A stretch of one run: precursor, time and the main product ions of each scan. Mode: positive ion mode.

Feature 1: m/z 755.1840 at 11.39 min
438.2894 40
447.2927 34
453.2946 44
467.3134 41
482.3171 50
496.3318 38
511.3380 34
540.3591 34
679.4609 43
706.1525 54
706.4863 73
706.8231 50
737.5021 38
755.1841 999

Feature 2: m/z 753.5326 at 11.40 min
117.0956 601
175.1369 378
233.1772 364
424.2732 536
453.2943 412
467.3115 467
482.3143 523
511.3393 466
679.4607 389
706.1526 690
706.4862 999
706.8188 646
737.4987 466
750.5132 372

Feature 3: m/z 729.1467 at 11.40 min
706.1516 905
706.4861 999
706.8218 650
707.1542 289
707.4908 127
707.8226 59
711.2246 25
711.4834 27
725.4984 212
725.8337 307
726.1693 212
726.5018 107
726.8338 41
727.4741 43

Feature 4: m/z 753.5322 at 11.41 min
117.0955 786
175.1353 575
389.2506 558
409.2701 600
438.2887 661
447.2957 491
453.2968 609
482.3147 696
540.3585 484
651.4273 481
706.1503 728
706.4849 999
706.8202 600
737.5017 562

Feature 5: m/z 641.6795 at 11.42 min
389.2487 37
431.2866 36
438.2903 45
447.2822 42
467.3119 51
489.3270 36
489.8280 43
496.3309 52
496.8307 38
525.3501 42
554.3699 34
583.3928 35
621.4139 43
641.6788 999

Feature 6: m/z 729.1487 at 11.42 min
706.1498 906
706.4865 999
706.8195 665
707.1519 342
707.4885 118
707.8217 50
711.4738 24
725.4968 308
725.8326 425
726.1664 336
726.4988 196
726.8350 57
727.1770 26
727.4716 50

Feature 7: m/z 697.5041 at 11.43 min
117.0959 776
175.1368 717
389.2533 768
409.2707 681
438.2916 999
447.2925 971
467.3114 848
467.8150 569
496.3320 642
505.3349 784
525.3533 582
563.3746 574
621.4169 593
679.4630 600

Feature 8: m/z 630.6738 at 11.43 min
158.9662 38
197.1181 29
226.9547 74
342.2214 36
402.2673 37
409.2674 29
438.2874 44
489.3313 57
505.3356 37
511.3352 38
554.3715 36
583.8938 36
584.3811 38
630.6722 999

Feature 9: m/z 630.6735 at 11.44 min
133.0908 29
158.9689 43
226.9554 62
389.2559 27
403.2486 28
409.2640 29
417.2660 27
438.2880 44
454.2932 28
496.3308 42
518.3485 29
548.3619 29
605.4072 29
630.6754 999

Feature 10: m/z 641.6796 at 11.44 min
117.0949 40
389.2432 56
438.2872 57
467.3166 49
496.3291 51
525.3549 40
534.3550 37
547.3690 34
554.3794 32
554.8762 35
583.3942 36
621.4110 59
639.3932 38
641.6812 999

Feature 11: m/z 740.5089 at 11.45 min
175.1370 42
409.2684 59
438.2901 40
447.2935 52
460.3043 43
489.3254 40
496.3317 43
518.3457 44
525.3524 40
679.4613 41
720.8279 43
721.1624 75
737.5014 48
740.5102 999

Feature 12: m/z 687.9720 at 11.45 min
117.0954 987
133.0894 446
175.1365 590
233.1795 727
389.2538 619
447.2928 562
467.3080 548
475.3049 392
563.3737 432
621.4245 617
685.4557 999
685.7090 539
685.9580 404
686.4548 631

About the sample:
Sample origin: Mus musculus
Acquired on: impact
Study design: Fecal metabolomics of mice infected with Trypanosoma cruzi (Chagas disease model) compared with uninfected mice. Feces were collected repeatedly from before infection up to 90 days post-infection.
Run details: time: day 24 post-infection; extract: 50% methanol; latitude and longitude as deposited: 32.84 N, 117.26 W; infection phase: post; method: LC-MS C18 positive ESI, maXis Impact; material: feces; health: Chagas disease (infected); treatment: Trypanosoma cruzi infection (CL+Luc)
MassIVE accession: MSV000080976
